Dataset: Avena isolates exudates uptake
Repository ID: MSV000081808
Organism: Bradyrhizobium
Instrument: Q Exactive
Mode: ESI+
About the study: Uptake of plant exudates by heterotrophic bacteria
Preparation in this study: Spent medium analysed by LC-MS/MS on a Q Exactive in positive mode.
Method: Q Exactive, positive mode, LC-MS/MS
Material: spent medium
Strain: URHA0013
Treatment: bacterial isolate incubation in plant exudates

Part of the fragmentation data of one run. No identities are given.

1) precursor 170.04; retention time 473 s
strong (>30%): 72.0455 89.0718
medium (5-30%): 83.0867 127.0508 170.0430

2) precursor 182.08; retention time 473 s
strong (>30%): 182.0815
medium (5-30%): 97.0765 98.9759 116.9865 134.9559 134.9972 143.1866 166.8661 179.8601

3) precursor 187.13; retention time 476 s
strong (>30%): 88.0224 187.1270
medium (5-30%): 83.0865 104.9928 144.1387
weak (<5%): 60.0819 105.0487 110.1189 142.0689

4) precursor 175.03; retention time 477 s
strong (>30%): 129.1052 175.0275
medium (5-30%): 98.9848 128.1019 129.0222 157.0168
weak (<5%): 58.0756 97.0292 140.0799

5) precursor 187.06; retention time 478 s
strong (>30%): 88.0224 187.0583
medium (5-30%): 83.0865
weak (<5%): 55.0553 104.9930 142.0696 144.1388

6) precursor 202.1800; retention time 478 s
strong (>30%): 102.0922 202.1809
medium (5-30%): 62.0611
weak (<5%): 101.1079

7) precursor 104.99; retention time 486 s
strong (>30%): 53.8667 54.1054 58.0663 59.2769 60.0818 74.7331 75.4339

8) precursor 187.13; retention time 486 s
strong (>30%): 88.0224 187.1269
medium (5-30%): 83.0864 104.9928
weak (<5%): 63.9066 88.1016 105.0487 140.0306 144.1394 159.8096

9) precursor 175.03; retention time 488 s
strong (>30%): 129.1052 157.0168 175.0276
medium (5-30%): 98.9849 128.1017 129.0221 156.0662
weak (<5%): 84.0453 97.0291 129.0303

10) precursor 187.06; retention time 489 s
strong (>30%): 88.0224
medium (5-30%): 83.0866 104.9928 187.0582
weak (<5%): 54.9283 57.9771

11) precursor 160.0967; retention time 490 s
strong (>30%): 70.0662 114.0921 160.0973
medium (5-30%): 118.9678
weak (<5%): 72.0817 86.8914 95.9739 142.0863

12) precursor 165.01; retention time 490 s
strong (>30%): 62.9829 119.0193 142.0354
medium (5-30%): 101.0096 124.0250 160.0464

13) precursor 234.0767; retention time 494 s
strong (>30%): 112.0740 144.9936 234.0770
medium (5-30%): 113.0063

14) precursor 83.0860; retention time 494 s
strong (>30%): 55.0554
medium (5-30%): 53.0032 83.0864
weak (<5%): 53.0396

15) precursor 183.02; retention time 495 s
strong (>30%): 63.0273 121.0057
medium (5-30%): 85.0292
weak (<5%): 57.0346 105.0169 159.8008 171.8477

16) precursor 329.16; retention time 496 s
strong (>30%): 98.9850 329.1571
medium (5-30%): 84.9040 145.8884 156.1947 174.9927
weak (<5%): 61.0073

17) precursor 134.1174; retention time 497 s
strong (>30%): 98.0972 134.1180
medium (5-30%): 116.1075
weak (<5%): 61.0566 105.0706

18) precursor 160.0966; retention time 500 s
strong (>30%): 70.0661 114.0919 160.0973
medium (5-30%): 142.0867
weak (<5%): 114.0552 118.9682 133.0657

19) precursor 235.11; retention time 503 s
strong (>30%): 235.1083
medium (5-30%): 112.0739 144.9935
weak (<5%): 58.0857 101.1015

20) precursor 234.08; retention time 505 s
strong (>30%): 112.0740 144.9935
medium (5-30%): 102.9939 185.7778

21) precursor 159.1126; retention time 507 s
strong (>30%): 70.0661 114.0921 159.1134
medium (5-30%): 72.0816 97.0657 116.9725 118.9682 127.0622 141.1029 154.9649

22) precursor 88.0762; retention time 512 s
strong (>30%): 70.0661 88.0766
medium (5-30%): 72.0818
weak (<5%): 71.0695 72.0454

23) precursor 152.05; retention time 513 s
strong (>30%): 58.0661 59.0740 152.0477
medium (5-30%): 134.0620 135.0565
weak (<5%): 69.9810 123.9833 143.8357

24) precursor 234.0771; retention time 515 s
strong (>30%): 112.0739 144.9934 234.0771
medium (5-30%): 66.9645 168.8915 192.0071 225.8626
weak (<5%): 52.0220 75.0829

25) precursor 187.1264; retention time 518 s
strong (>30%): 88.0224 104.9929
medium (5-30%): 83.0864 187.1265
weak (<5%): 62.9826 87.0709 105.0494 121.0747 169.1284 170.8527

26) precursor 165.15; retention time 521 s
strong (>30%): 88.1068 119.0194 142.0354 148.1275
medium (5-30%): 62.9827 101.0094 124.0250 137.0299 143.0366 160.0458

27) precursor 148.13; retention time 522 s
strong (>30%): 88.1068 121.0291 148.1274
medium (5-30%): 88.0767
weak (<5%): 65.0396 93.0344

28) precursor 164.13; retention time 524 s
strong (>30%): 88.1067 119.0194 142.0353 148.1272 164.1288
medium (5-30%): 101.0092 120.1026 124.0250 137.0301 160.0463

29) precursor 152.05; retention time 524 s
strong (>30%): 58.0662 59.0739 152.0474
weak (<5%): 60.9147 87.9147

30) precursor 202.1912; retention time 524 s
strong (>30%): 128.1076 185.1650 202.1936
medium (5-30%): 58.0662 62.0608 72.0815 102.0923 112.1122 145.1345
weak (<5%): 111.0319

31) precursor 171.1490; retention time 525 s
strong (>30%): 72.0453 89.0718 171.1497
medium (5-30%): 83.0865

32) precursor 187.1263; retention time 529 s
strong (>30%): 88.0224 104.9929 187.1266
medium (5-30%): 83.0863
weak (<5%): 68.9298 105.0491

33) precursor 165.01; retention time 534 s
strong (>30%): 119.0194 142.0352
medium (5-30%): 62.9828 88.1067 101.0090 120.1026 124.0251 137.0302 148.1276 160.0463

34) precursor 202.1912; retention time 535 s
strong (>30%): 128.1075 185.1652 202.1930
medium (5-30%): 58.0662 72.0817 102.0921
weak (<5%): 112.1124 145.1341 149.8138 179.9789

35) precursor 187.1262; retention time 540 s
strong (>30%): 88.0224 187.1267
medium (5-30%): 83.0864 104.9930

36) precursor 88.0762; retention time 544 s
strong (>30%): 70.0662 88.0766
medium (5-30%): 72.0818
weak (<5%): 72.0454

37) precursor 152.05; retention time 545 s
strong (>30%): 58.0662 59.0740 152.0476
medium (5-30%): 134.0608 146.0231
weak (<5%): 56.9511

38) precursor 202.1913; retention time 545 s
strong (>30%): 128.1074 185.1655 202.1931
medium (5-30%): 58.0662 102.0921 112.1123
weak (<5%): 72.0816 114.0922 145.1340 179.9794

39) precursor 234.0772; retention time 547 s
strong (>30%): 144.9936 234.0775
medium (5-30%): 112.0740 212.1270
weak (<5%): 52.9551

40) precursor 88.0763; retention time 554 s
strong (>30%): 70.0661 88.0766
medium (5-30%): 72.0454 72.0818
weak (<5%): 71.0696

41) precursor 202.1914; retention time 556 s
strong (>30%): 128.1077 185.1653 202.1942
medium (5-30%): 58.0661 72.0816 102.0919 102.9099 112.1126 145.1342 195.2156

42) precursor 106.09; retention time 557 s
strong (>30%): 70.0662 88.0766 106.0870
weak (<5%): 74.0541 89.0800

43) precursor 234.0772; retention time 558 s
strong (>30%): 112.0741 144.9935 234.0769
weak (<5%): 52.0108 88.0223 150.9187 163.1497 206.0471

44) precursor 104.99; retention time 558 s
strong (>30%): 70.0662 88.0766
medium (5-30%): 58.0663 62.9911

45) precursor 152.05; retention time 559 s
strong (>30%): 58.0663 59.0740 152.0477
medium (5-30%): 121.0667
weak (<5%): 62.9235 123.9374

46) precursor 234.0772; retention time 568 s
strong (>30%): 112.0740 144.9934 234.0775
weak (<5%): 56.6855 137.6838

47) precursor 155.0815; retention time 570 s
strong (>30%): 95.0612 137.0714 155.0821
medium (5-30%): 73.0771 131.9621 149.9727
weak (<5%): 58.0663 59.0739 85.0770

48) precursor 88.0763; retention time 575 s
strong (>30%): 70.0661 88.0766
medium (5-30%): 72.0818
weak (<5%): 68.0504 72.0454

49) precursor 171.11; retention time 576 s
strong (>30%): 72.0454 89.0719 171.1133
medium (5-30%): 83.0866
weak (<5%): 125.1081

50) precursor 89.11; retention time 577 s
strong (>30%): 72.0818
medium (5-30%): 70.0661 72.0454
weak (<5%): 73.0850

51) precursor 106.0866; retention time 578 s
strong (>30%): 70.0661 88.0766 106.0870
weak (<5%): 56.9885 89.0752

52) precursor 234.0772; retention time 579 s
strong (>30%): 112.0740 144.9934 234.0779
weak (<5%): 73.9635 81.9151 84.9893 88.0364

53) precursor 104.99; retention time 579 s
strong (>30%): 70.0661 88.0765
medium (5-30%): 58.0662 60.0819

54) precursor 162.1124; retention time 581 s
strong (>30%): 162.1130
medium (5-30%): 60.0819 73.0658 90.0559 102.0921 103.0398
weak (<5%): 55.0554 72.0453 84.0817 85.0293

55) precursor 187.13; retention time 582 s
strong (>30%): 88.0224 187.1267
medium (5-30%): 83.0865 104.9931
weak (<5%): 51.9151 105.0484

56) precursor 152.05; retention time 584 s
strong (>30%): 58.0662 59.0740 152.0477
medium (5-30%): 117.0330 134.0607
weak (<5%): 74.9615

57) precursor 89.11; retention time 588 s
strong (>30%): 70.0661 72.0818
medium (5-30%): 72.0454
weak (<5%): 71.0694

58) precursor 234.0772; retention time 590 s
strong (>30%): 112.0740 144.9935 234.0777
weak (<5%): 112.9251 163.0038

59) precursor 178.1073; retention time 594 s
strong (>30%): 132.1023 178.1078
medium (5-30%): 88.0224 88.0766 114.0920
weak (<5%): 58.0662 102.0919 133.1061 149.0242 160.0977

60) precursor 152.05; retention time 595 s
strong (>30%): 59.0741 152.0478
medium (5-30%): 58.0662 61.0117 135.0440

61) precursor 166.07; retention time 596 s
strong (>30%): 119.0196 142.0354 143.0367 144.0329 166.0727
medium (5-30%): 103.0396 120.0204 121.0167 137.0298 149.0242

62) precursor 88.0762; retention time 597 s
strong (>30%): 70.0661 88.0765
medium (5-30%): 72.0818
weak (<5%): 72.0454 72.9991

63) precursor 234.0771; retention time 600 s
strong (>30%): 112.0741 144.9935 234.0779
weak (<5%): 99.8589 119.9497

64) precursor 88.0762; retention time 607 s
strong (>30%): 70.0662 88.0766
medium (5-30%): 72.0818
weak (<5%): 71.0694 72.0455

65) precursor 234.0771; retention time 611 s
strong (>30%): 112.0740 144.9935 234.0775
weak (<5%): 103.0397 125.8875 143.0855 175.0364

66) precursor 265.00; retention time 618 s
strong (>30%): 223.9777 241.9882 265.0039
medium (5-30%): 54.9018 108.0155 184.0849 194.9416 256.0036

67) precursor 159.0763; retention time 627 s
strong (>30%): 131.0820
medium (5-30%): 58.0662 70.0661 76.9289 85.0768 88.0402 99.0448 102.0556 114.0556 159.0772

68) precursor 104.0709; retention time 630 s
strong (>30%): 58.0662 60.0819 86.0610 104.0716

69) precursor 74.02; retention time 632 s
strong (>30%): 56.0506 59.9586

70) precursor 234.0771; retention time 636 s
strong (>30%): 112.0741 144.9935 234.0769
medium (5-30%): 51.9325 70.0077 104.0715

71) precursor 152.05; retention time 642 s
strong (>30%): 58.0662 59.0741 152.0478
weak (<5%): 121.0300

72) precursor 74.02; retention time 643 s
strong (>30%): 51.1303 54.3823 54.5241 56.0506 65.5954

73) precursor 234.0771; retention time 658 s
strong (>30%): 144.9936 234.0777
medium (5-30%): 51.0702 97.0971 112.0741 171.0396 174.0767 187.2331

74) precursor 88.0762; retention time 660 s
strong (>30%): 70.0661 88.0765
medium (5-30%): 72.0453 72.0818
weak (<5%): 71.0694

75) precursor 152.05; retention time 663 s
strong (>30%): 58.0662 59.0740 152.0477
weak (<5%): 59.0382 106.1172 108.1211 128.9842 133.0279 135.0573

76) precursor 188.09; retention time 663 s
strong (>30%): 88.0225 128.0710 142.0867 188.0923
medium (5-30%): 83.0865
weak (<5%): 57.0233 59.9208 91.0025

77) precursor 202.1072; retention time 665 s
strong (>30%): 142.0866 202.1074
weak (<5%): 62.0337 86.0401 133.0496

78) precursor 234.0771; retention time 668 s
strong (>30%): 112.0739 144.9933 174.0766 234.0773
medium (5-30%): 109.0956

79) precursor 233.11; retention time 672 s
strong (>30%): 112.0739 144.9937 174.0768
medium (5-30%): 58.5933 74.5288 124.2117 146.5587 162.6014 168.2719
weak (<5%): 50.6115

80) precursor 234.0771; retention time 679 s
strong (>30%): 112.0738 144.9934 234.0775
medium (5-30%): 174.0766
weak (<5%): 58.9877 61.0793 116.1017 150.1537 170.1341

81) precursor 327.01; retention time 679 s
strong (>30%): 98.9849 174.9925
medium (5-30%): 79.9815 227.1031 299.3388

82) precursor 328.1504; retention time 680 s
strong (>30%): 98.9849 227.1039 328.1500
medium (5-30%): 114.0557 174.9933 226.1509

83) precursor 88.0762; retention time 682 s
strong (>30%): 70.0661 88.0765
medium (5-30%): 72.0453 72.0817
weak (<5%): 71.0694

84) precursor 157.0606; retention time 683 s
strong (>30%): 111.0563 139.0506 157.0613
medium (5-30%): 116.9725

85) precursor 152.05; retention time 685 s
strong (>30%): 58.0663 59.0740 152.0477
weak (<5%): 116.0759

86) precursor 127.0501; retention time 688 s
strong (>30%): 81.0456 127.0507
weak (<5%): 108.0122

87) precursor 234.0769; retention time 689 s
strong (>30%): 112.0739 144.9933 234.0785
medium (5-30%): 103.0399 174.0782
weak (<5%): 218.0426 223.7402

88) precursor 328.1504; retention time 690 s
strong (>30%): 98.9849 114.0555 196.0725 227.1033 328.1502
medium (5-30%): 174.9930 183.1133 185.0918
weak (<5%): 176.9903 210.1257

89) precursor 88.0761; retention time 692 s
strong (>30%): 70.0661 88.0765
medium (5-30%): 72.0453 72.0817

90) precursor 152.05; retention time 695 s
strong (>30%): 58.0662 59.0741 152.0478
weak (<5%): 118.9616

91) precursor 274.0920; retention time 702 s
strong (>30%): 97.0290 130.0503
medium (5-30%): 84.0454 127.0394 142.0501 226.0711 234.0791 238.0711 256.0821
weak (<5%): 114.0554

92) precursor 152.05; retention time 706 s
strong (>30%): 58.0661 59.0740 152.0479
medium (5-30%): 134.0604

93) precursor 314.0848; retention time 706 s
strong (>30%): 91.0550 314.0857
medium (5-30%): 59.9560 77.0565 79.0727 149.0228 296.0739

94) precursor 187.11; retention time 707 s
strong (>30%): 88.0224
medium (5-30%): 83.0865 104.9928 128.0712 141.1025 187.1084
weak (<5%): 82.0661 101.9741 105.0488 170.0816

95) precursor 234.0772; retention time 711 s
strong (>30%): 112.0741 144.9933 234.0779
medium (5-30%): 50.5632 67.8112 126.3242 144.3903
weak (<5%): 58.3786

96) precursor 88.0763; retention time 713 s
strong (>30%): 70.0662 88.0766
medium (5-30%): 72.0453 72.0818
weak (<5%): 71.0694

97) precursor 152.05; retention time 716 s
strong (>30%): 58.0662 59.0741 152.0478
weak (<5%): 74.0442

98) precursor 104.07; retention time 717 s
strong (>30%): 87.0449
medium (5-30%): 58.0661 60.0817 69.0345 86.0608 88.0767
weak (<5%): 70.0663 75.9837 79.1003 81.8715

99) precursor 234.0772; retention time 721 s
strong (>30%): 144.9934 234.0777
medium (5-30%): 58.0200 112.0742
weak (<5%): 80.9923

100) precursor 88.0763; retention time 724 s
strong (>30%): 70.0661 88.0766
medium (5-30%): 72.0454 72.0818
weak (<5%): 68.0506
